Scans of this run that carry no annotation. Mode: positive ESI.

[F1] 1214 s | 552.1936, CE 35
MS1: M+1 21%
[181.0970, 44]
[209.0972, 7]
[269.0604, 100]

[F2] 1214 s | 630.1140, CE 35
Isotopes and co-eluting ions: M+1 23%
[235.2633, 10]
[326.1345, 7]
[347.2335, 8]
[362.1074, 7]
[378.1011, 25]
[390.2690, 12]
[391.1785, 9]
[404.2245, 8]
[420.1549, 8]
[422.0563, 9]
[436.2249, 7]
[446.0414, 9]
[449.7451, 8]
[464.1174, 8]
[466.8828, 14]
[479.6520, 7]
[482.2222, 11]
[493.6871, 23]
[506.9942, 11]
[513.3893, 12]
[523.8058, 100]
[530.2498, 9]
[536.8312, 8]
[539.7281, 21]
[548.6816, 9]
[564.5878, 9]
[565.8629, 45]
[569.7224, 12]
[582.9855, 20]
[583.9233, 61]
[591.9405, 9]
[593.9258, 25]
[598.6263, 11]
[606.9841, 12]
[611.2195, 38]
[612.1564, 25]

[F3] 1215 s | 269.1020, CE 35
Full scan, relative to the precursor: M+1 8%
[181.0741, 100]
[209.0752, 14]
[225.1400, 7]
[237.0172, 10]
[241.0712, 6]

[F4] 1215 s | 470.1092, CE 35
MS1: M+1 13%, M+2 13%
[219.0421, 10]
[251.0669, 2]
[341.0299, 5]
[348.0919, 100]
[380.0276, 15]
[452.0128, 5]

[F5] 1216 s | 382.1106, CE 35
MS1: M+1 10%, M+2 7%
[130.1419, 5]
[177.0225, 4]
[235.8988, 11]
[252.9902, 100]
[307.0962, 8]
[314.0342, 10]

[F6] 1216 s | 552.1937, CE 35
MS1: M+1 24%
[181.1328, 46]
[209.1264, 7]
[269.1197, 100]

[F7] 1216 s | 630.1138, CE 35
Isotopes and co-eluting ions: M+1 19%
[267.2617, 7]
[269.1329, 12]
[364.7443, 10]
[378.0961, 11]
[408.0666, 12]
[423.1212, 7]
[426.2830, 9]
[431.3203, 8]
[435.9790, 26]
[447.0862, 12]
[448.7601, 11]
[466.8251, 28]
[467.8374, 13]
[482.3753, 9]
[495.8079, 8]
[501.1440, 9]
[507.3495, 9]
[508.3016, 14]
[514.7297, 8]
[523.6804, 100]
[531.6426, 10]
[543.9841, 9]
[546.7689, 8]
[548.2424, 16]
[555.7811, 13]
[565.7271, 49]
[566.9623, 8]
[571.7270, 8]
[582.5605, 11]
[583.8124, 61]
[593.8672, 8]
[595.1578, 11]
[598.1573, 17]
[611.3423, 46]
[612.3984, 51]
[616.0042, 13]

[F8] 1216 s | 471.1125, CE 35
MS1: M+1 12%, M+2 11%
[219.0211, 12]
[220.0430, 12]
[250.9940, 3]
[252.0729, 3]
[341.0418, 6]
[342.0110, 8]
[348.1011, 32]
[349.1199, 100]
[380.1585, 12]
[381.1484, 35]
[453.0226, 6]

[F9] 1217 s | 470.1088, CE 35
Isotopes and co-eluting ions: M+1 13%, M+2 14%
[219.0889, 8]
[340.9177, 3]
[348.1154, 100]
[380.0603, 10]
[452.1115, 3]

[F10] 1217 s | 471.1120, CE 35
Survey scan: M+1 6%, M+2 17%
[219.0276, 13]
[220.1672, 8]
[252.1036, 2]
[340.8180, 5]
[341.9431, 9]
[348.1473, 34]
[349.2256, 100]
[380.1268, 9]
[381.1846, 25]
[452.9078, 6]

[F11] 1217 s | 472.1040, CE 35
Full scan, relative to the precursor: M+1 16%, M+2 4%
[219.0787, 15]
[220.1293, 3]
[221.1485, 6]
[342.0760, 2]
[342.9346, 7]
[348.1166, 100]
[349.2488, 27]
[350.0926, 63]
[380.0509, 9]
[381.0821, 6]
[382.1349, 14]
[453.1459, 3]
[453.9734, 7]

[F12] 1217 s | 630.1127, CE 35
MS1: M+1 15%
[287.2676, 21]
[303.2123, 12]
[344.2847, 15]
[372.8400, 28]
[378.2517, 17]
[381.2485, 16]
[430.9856, 18]
[432.0447, 18]
[442.9946, 12]
[450.3188, 12]
[461.6879, 17]
[463.9279, 35]
[467.3743, 33]
[468.4181, 12]
[479.1373, 13]
[484.4051, 12]
[493.5317, 15]
[496.1475, 12]
[523.0320, 12]
[523.9076, 60]
[524.7065, 12]
[548.4095, 12]
[549.3185, 22]
[551.3445, 17]
[565.0281, 17]
[565.9907, 35]
[568.3896, 12]
[572.4031, 18]
[582.3363, 21]
[583.6407, 47]
[584.2606, 17]
[585.2766, 15]
[594.3935, 17]
[611.2693, 100]
[612.1602, 53]
[614.0744, 14]

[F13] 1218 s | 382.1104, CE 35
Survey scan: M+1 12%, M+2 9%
[130.1257, 6]
[177.0851, 5]
[235.9641, 10]
[253.0267, 100]
[307.1295, 11]
[313.3452, 3]
[314.0084, 18]
[364.1479, 3]

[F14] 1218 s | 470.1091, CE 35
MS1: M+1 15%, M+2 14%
[219.2121, 7]
[348.1329, 100]
[380.0504, 6]
[451.9693, 2]

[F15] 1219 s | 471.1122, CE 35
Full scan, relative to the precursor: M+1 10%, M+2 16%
[218.9660, 10]
[220.1237, 9]
[250.9901, 3]
[252.0655, 2]
[340.7307, 4]
[342.0073, 6]
[348.1154, 37]
[349.0912, 100]
[380.0487, 7]
[381.0648, 24]
[452.9880, 6]

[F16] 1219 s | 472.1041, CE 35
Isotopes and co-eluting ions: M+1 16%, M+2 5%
[219.0770, 10]
[221.1424, 4]
[341.8469, 2]
[342.9029, 4]
[348.1246, 100]
[349.1783, 17]
[350.1856, 70]
[380.0913, 6]
[381.0933, 3]
[382.1041, 9]
[454.0796, 5]

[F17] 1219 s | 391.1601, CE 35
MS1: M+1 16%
[148.9787, 4]
[211.1003, 6]
[229.1104, 100]

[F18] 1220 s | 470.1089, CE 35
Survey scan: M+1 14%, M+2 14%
[219.1428, 7]
[348.0461, 100]
[380.0339, 6]
[451.9927, 3]

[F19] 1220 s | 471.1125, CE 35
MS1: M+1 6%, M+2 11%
[219.1254, 9]
[220.1147, 6]
[251.1259, 2]
[341.9813, 8]
[348.1441, 39]
[349.1349, 100]
[380.1896, 7]
[381.2110, 18]
[453.1581, 8]

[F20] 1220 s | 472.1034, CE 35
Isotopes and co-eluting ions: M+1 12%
[219.1782, 11]
[220.0843, 2]
[221.0258, 6]
[342.9363, 4]
[348.1168, 100]
[349.0922, 23]
[350.0378, 73]
[379.9942, 6]
[381.0935, 6]
[382.0693, 8]
[454.0406, 6]

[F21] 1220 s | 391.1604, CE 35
[149.0844, 3]
[211.1589, 6]
[229.1104, 100]

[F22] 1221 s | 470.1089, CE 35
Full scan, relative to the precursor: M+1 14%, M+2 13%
[219.1306, 7]
[340.9841, 3]
[348.0823, 100]
[380.0464, 7]
[451.9807, 3]

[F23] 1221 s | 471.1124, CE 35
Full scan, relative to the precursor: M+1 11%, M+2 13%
[219.1122, 10]
[220.1607, 8]
[252.1364, 2]
[340.8293, 5]
[341.9711, 7]
[348.1596, 36]
[349.1625, 100]
[380.2062, 8]
[381.1288, 24]
[413.2598, 2]
[452.9577, 7]

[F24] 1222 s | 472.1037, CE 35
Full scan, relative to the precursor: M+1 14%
[219.1069, 15]
[220.1750, 4]
[221.2057, 7]
[342.1230, 4]
[343.0523, 8]
[348.0683, 100]
[349.1393, 31]
[350.0963, 68]
[380.0895, 9]
[381.0846, 8]
[382.1072, 17]
[454.1145, 6]

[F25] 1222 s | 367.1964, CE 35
[149.0689, 5]
[202.1468, 9]
[205.0958, 25]
[221.2503, 70]
[254.1893, 5]
[258.3256, 5]
[264.9193, 15]
[277.1921, 11]
[281.1896, 8]
[293.3523, 8]
[295.3316, 7]
[303.9540, 7]
[304.9241, 7]
[306.8355, 16]
[308.8856, 10]
[309.7822, 7]
[313.3731, 10]
[315.1547, 7]
[321.0594, 33]
[322.8009, 20]
[324.3973, 6]
[325.8770, 12]
[330.2529, 32]
[331.2052, 39]
[331.8940, 6]
[335.2387, 6]
[337.0322, 15]
[338.8782, 22]
[340.2698, 5]
[349.3954, 100]
[350.2820, 7]
[351.0207, 48]
[352.0795, 38]
[353.0938, 16]
[358.0998, 27]
[359.2028, 9]

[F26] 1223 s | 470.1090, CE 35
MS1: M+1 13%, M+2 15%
[219.1291, 13]
[251.0866, 3]
[341.0252, 5]
[348.1182, 100]
[380.0431, 14]
[452.0035, 4]

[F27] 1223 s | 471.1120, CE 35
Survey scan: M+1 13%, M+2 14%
[179.0802, 3]
[219.1302, 12]
[220.1013, 14]
[251.1372, 3]
[252.0444, 4]
[331.0950, 2]
[340.8775, 8]
[341.9853, 10]
[348.0984, 37]
[349.1255, 100]
[380.1086, 13]
[381.1806, 34]
[453.1611, 5]

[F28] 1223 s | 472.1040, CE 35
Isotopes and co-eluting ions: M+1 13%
[219.0559, 22]
[220.1231, 6]
[221.0877, 8]
[250.9962, 3]
[252.9843, 4]
[340.7514, 3]
[342.0572, 6]
[343.0325, 15]
[348.1034, 100]
[349.2153, 24]
[350.1187, 63]
[380.0333, 18]
[381.0746, 12]
[382.0925, 29]
[413.9963, 2]
[454.0694, 6]

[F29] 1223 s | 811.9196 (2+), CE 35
[308.2207, 2]
[666.2504, 12]
[667.0798, 3]
[671.6160, 2]
[680.3006, 49]
[681.0820, 15]
[722.8642, 11]
[723.6307, 6]
[727.7868, 2]
[728.5404, 4]
[736.7885, 100]
[737.5380, 34]
[788.5410, 21]
[793.6074, 10]
[794.5385, 4]
[802.1552, 7]
[994.4438, 2]
[995.5036, 3]
[1065.4739, 4]
[1066.4840, 7]
[1067.4401, 3]
[1164.5504, 7]
[1165.5216, 16]
[1166.6006, 6]
[1221.7366, 4]
[1222.5942, 7]
[1223.6006, 3]

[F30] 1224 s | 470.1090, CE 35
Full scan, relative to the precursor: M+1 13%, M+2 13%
[219.0824, 16]
[251.1178, 3]
[341.0594, 11]
[348.0745, 100]
[380.1163, 23]
[452.0865, 4]

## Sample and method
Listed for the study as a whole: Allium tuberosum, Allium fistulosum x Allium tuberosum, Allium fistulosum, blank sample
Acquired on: LTQ-FT (Thermo Fisher Scientific)
Run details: cultivar: Nakamidori; organism: Allium fistulosum x Allium tuberosum; tissue: leaf
Study: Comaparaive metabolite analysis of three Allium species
